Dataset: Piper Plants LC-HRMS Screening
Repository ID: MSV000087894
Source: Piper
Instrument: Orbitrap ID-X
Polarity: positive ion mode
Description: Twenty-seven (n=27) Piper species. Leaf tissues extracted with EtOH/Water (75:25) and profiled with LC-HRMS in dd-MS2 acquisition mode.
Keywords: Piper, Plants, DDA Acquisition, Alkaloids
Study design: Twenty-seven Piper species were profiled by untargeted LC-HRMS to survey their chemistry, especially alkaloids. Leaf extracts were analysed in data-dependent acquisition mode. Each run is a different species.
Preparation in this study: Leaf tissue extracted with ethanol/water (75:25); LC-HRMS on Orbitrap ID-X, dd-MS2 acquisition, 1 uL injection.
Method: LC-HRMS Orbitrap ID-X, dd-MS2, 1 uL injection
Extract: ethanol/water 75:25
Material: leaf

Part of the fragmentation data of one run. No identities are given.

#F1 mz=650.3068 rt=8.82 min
81.033|42 / 82.037|2 / 98.060|1 / 110.023|1 / 132.045|1 / 150.055|19 / 151.058|2 / 178.050|100 / 179.053|10 / 180.055|3 / 221.081|2 / 300.124|3 / 381.132|1 / 382.142|3 / 385.159|1 / 395.152|1 / 413.159|2 / 441.154|1

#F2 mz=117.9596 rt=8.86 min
58.065|100 / 59.073|67 / 59.930|1 / 76.933|2 / 94.943|1 / 95.049|1

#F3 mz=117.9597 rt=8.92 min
58.065|100 / 59.073|60 / 59.931|1 / 76.933|2 / 94.944|1 / 95.050|1

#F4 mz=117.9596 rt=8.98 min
58.065|100 / 59.073|61 / 59.931|1 / 76.933|3 / 94.944|1 / 95.050|1

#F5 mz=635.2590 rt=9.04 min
81.033|2 / 190.062|8 / 191.067|4 / 193.086|4 / 194.090|3 / 195.065|16 / 196.068|7 / 205.086|5 / 206.057|3 / 206.090|3 / 221.081|100 / 222.085|55 / 300.124|4 / 301.127|5 / 371.146|3 / 372.152|5 / 383.146|3 / 399.144|31 / 400.148|52 / 414.163|6 / 441.154|3 / 442.156|6

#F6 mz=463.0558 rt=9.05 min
95.899|4 / 205.050|5 / 221.081|100 / 236.069|4 / 272.129|8 / 274.108|27 / 289.132|22 / 302.103|12 / 317.127|29 / 356.193|4

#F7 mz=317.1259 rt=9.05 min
81.033|3 / 98.060|3 / 146.060|3 / 149.059|4 / 162.067|7 / 177.054|8 / 178.062|3 / 179.070|6 / 189.056|3 / 190.062|29 / 191.034|7 / 191.070|3 / 192.078|5 / 193.086|25 / 205.049|13 / 206.058|8 / 221.081|100 / 270.950|3 / 274.108|22

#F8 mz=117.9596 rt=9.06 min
58.065|100 / 59.073|64 / 76.933|3 / 94.944|1 / 95.049|1

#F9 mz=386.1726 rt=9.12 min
121.064|9 / 135.044|6 / 137.060|4 / 138.068|19 / 146.073|8 / 151.075|94 / 152.079|14 / 161.060|8 / 163.075|4 / 164.083|23 / 165.055|100 / 166.059|8 / 166.099|10 / 176.084|7 / 177.091|66 / 189.091|11 / 192.079|4 / 194.094|4 / 203.106|5 / 217.087|6 / 233.106|8 / 287.129|4

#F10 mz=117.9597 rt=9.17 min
58.065|100 / 59.073|63 / 59.930|1 / 76.933|3 / 94.943|1 / 95.049|1

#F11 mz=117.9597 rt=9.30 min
58.065|100 / 59.073|63 / 76.933|3

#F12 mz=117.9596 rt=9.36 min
58.065|100 / 59.073|63 / 59.931|1 / 76.933|2

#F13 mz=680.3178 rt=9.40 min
81.033|57 / 82.037|12 / 150.055|23 / 151.058|10 / 178.050|100 / 179.053|52 / 180.055|17 / 221.081|8 / 222.085|6 / 367.113|3 / 368.121|4 / 382.140|5 / 383.144|11 / 384.148|9 / 396.153|5 / 397.155|6 / 412.138|3 / 413.159|4 / 414.164|8 / 415.167|9 / 442.160|5 / 443.162|6

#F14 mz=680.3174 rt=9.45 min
81.033|16 / 150.055|7 / 178.050|37 / 190.062|2 / 193.085|2 / 195.065|2 / 221.081|100 / 381.133|3 / 382.141|5 / 385.164|1 / 395.148|3 / 399.144|4 / 410.135|1 / 413.159|8 / 441.154|3

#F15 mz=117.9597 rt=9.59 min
58.065|100 / 59.073|63 / 59.930|1 / 76.933|3 / 94.944|1 / 95.049|1

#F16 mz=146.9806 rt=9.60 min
64.928|100 / 77.039|2 / 79.055|6 / 83.069|2 / 91.055|4 / 95.050|1 / 101.079|1 / 105.070|1 / 105.954|11 / 106.066|2 / 119.087|1 / 123.965|7 / 124.016|2 / 132.069|1

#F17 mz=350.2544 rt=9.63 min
105.073|32 / 107.052|9 / 109.032|15 / 115.094|15 / 133.104|100 / 135.084|13 / 143.089|28 / 156.122|6 / 171.120|15

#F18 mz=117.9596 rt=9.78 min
58.065|100 / 59.073|63 / 59.930|2 / 76.933|2 / 94.943|1

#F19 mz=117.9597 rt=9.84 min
58.065|100 / 59.073|59 / 59.931|2 / 76.933|4 / 94.944|1 / 95.050|4

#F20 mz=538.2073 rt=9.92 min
81.034|100 / 181.087|20 / 204.080|9 / 217.191|5 / 219.104|94 / 223.062|28 / 245.083|17 / 322.123|11 / 351.085|7 / 351.130|5 / 354.150|20 / 367.121|14 / 370.135|15 / 381.135|10 / 382.145|39 / 383.117|9 / 385.168|32 / 398.138|12 / 411.106|10 / 413.164|41 / 441.157|18 / 449.199|6

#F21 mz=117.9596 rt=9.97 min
58.065|100 / 59.073|64 / 59.930|1 / 76.933|2 / 94.943|1

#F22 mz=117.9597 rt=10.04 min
58.065|100 / 59.073|63 / 59.930|1 / 76.933|3 / 94.943|1 / 95.049|2

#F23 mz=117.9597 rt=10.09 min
58.065|100 / 59.073|60 / 59.930|1 / 76.933|2 / 94.944|1 / 95.049|2

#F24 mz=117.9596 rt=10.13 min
58.065|100 / 59.073|63 / 59.930|1 / 76.933|2 / 95.049|1

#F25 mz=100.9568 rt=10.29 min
58.029|8 / 59.032|5 / 59.061|100 / 60.045|32

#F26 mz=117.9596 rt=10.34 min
58.065|100 / 59.073|62 / 76.933|2 / 95.049|2

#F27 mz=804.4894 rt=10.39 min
93.070|3 / 95.085|5 / 135.116|5 / 137.060|3 / 149.060|9 / 161.060|6 / 163.076|5 / 163.186|3 / 164.071|4 / 173.060|4 / 175.076|4 / 255.139|8 / 267.275|4 / 273.149|11 / 290.176|30 / 308.186|7 / 335.259|67 / 364.212|20 / 382.224|16 / 641.795|3 / 642.438|100 / 804.487|9

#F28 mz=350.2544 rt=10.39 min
66.931|4 / 87.062|17 / 91.021|10 / 105.073|46 / 107.052|8 / 109.031|12 / 115.094|86 / 117.073|6 / 133.104|100 / 135.084|24 / 143.089|39 / 156.120|6 / 171.120|37 / 276.889|4 / 343.760|4

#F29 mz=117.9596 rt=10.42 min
58.065|100 / 59.073|64 / 76.933|3 / 95.049|1

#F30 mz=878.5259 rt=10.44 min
92.122|1 / 137.059|2 / 145.177|2 / 157.110|2 / 302.174|16 / 320.185|6 / 335.257|13 / 346.199|3 / 376.211|8 / 394.222|6 / 450.132|2 / 532.388|2 / 604.305|2 / 645.424|2 / 654.305|3 / 654.435|100 / 654.562|4 / 719.621|3 / 816.484|6

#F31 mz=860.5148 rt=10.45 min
100.913|2 / 101.884|2 / 182.897|3 / 218.025|3 / 224.090|2 / 239.969|3 / 292.725|3 / 302.176|13 / 320.186|9 / 335.257|12 / 376.213|8 / 394.221|7 / 498.224|3 / 654.340|2 / 654.436|100

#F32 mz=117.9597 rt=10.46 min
58.065|100 / 59.073|60 / 59.930|1 / 76.933|3 / 95.049|1

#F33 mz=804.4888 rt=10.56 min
93.070|3 / 95.086|4 / 109.101|3 / 137.060|4 / 147.044|3 / 149.060|10 / 161.059|5 / 163.075|5 / 164.071|5 / 166.086|4 / 173.060|4 / 175.076|6 / 255.138|9 / 273.149|15 / 290.175|36 / 291.160|5 / 308.186|7 / 335.258|39 / 364.212|26 / 382.224|9 / 642.436|100 / 804.489|4

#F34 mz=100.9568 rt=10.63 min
58.029|6 / 59.032|3 / 59.060|100 / 60.044|26

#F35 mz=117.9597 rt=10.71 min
58.065|100 / 59.073|62 / 59.930|1 / 76.933|2 / 94.943|1 / 95.049|2

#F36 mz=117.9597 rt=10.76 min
58.065|100 / 59.073|64 / 76.933|2 / 94.943|1 / 95.049|2

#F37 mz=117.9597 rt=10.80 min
58.065|100 / 59.073|62 / 59.930|1 / 70.065|1 / 76.933|2 / 95.049|2

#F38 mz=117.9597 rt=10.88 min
58.065|100 / 59.073|64 / 59.930|1 / 76.933|3 / 94.944|1 / 95.049|2

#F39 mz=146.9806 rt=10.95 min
64.927|100 / 79.054|5 / 82.938|1 / 91.054|2 / 95.049|1 / 105.954|12 / 106.065|1 / 123.964|6 / 124.015|1 / 132.068|2

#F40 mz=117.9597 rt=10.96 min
58.065|100 / 59.073|64 / 59.931|1 / 76.933|2 / 95.050|2

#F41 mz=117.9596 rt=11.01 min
58.065|100 / 59.073|62 / 59.930|1 / 76.933|3 / 94.944|1 / 95.049|2

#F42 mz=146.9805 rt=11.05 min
64.927|100 / 77.039|1 / 79.054|4 / 91.054|3 / 95.049|1 / 105.954|11 / 106.065|1 / 123.965|5 / 132.068|1

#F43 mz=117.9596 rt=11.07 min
58.065|100 / 59.073|63 / 59.930|1 / 76.933|3 / 94.943|1 / 95.049|2

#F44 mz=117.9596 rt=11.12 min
58.065|100 / 59.073|61 / 76.933|3 / 94.943|2 / 95.049|2

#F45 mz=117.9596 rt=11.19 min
58.065|100 / 59.073|64 / 76.933|3 / 94.944|1 / 95.050|2

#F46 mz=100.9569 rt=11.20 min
58.029|5 / 59.061|100 / 60.045|30

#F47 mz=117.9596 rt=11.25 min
58.065|100 / 59.073|60 / 59.930|1 / 76.933|3 / 95.050|2

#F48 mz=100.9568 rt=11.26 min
55.054|4 / 58.029|7 / 59.061|100 / 60.045|34

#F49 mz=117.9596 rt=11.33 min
58.065|100 / 59.073|60 / 76.933|2 / 95.049|2

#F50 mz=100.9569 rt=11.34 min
55.054|5 / 58.029|4 / 59.060|100 / 60.044|26

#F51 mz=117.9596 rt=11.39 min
58.065|100 / 59.073|65 / 59.930|1 / 76.933|2 / 95.049|2

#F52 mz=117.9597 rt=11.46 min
58.065|100 / 59.073|62 / 59.931|1 / 76.933|3 / 94.944|1 / 95.050|2

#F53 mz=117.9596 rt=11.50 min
58.065|100 / 59.073|65 / 59.930|1 / 76.933|3 / 94.943|1 / 95.049|2

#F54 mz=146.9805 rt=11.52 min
64.927|100 / 79.054|4 / 91.054|2 / 95.049|1 / 105.954|12 / 123.964|6

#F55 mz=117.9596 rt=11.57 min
58.065|100 / 59.073|64 / 76.933|2 / 95.049|4

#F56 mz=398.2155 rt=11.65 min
67.951|5 / 71.884|4 / 81.018|100 / 94.026|29 / 108.042|11 / 115.964|16 / 122.058|6 / 136.074|11 / 145.882|4 / 150.089|30 / 162.078|5 / 164.106|8 / 192.099|10 / 194.115|47 / 210.111|9 / 236.125|5 / 277.117|5 / 312.668|5 / 395.061|5

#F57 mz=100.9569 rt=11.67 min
58.029|5 / 59.032|3 / 59.060|100 / 60.044|26

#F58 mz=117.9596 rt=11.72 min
58.065|100 / 59.073|62 / 59.930|1 / 76.933|2 / 94.944|1 / 95.049|2

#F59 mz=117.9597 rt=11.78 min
58.065|100 / 59.073|64 / 59.930|1 / 76.933|3 / 95.049|2

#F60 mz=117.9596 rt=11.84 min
58.065|100 / 59.073|64 / 59.930|1 / 76.933|3 / 94.944|1 / 95.049|2

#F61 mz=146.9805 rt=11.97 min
64.927|100 / 79.054|3 / 105.953|13 / 123.964|6 / 132.068|1

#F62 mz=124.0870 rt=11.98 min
83.061|30 / 96.045|7 / 124.088|100

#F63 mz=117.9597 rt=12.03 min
58.065|100 / 59.073|62 / 59.930|1 / 76.933|2 / 94.943|2 / 95.049|3
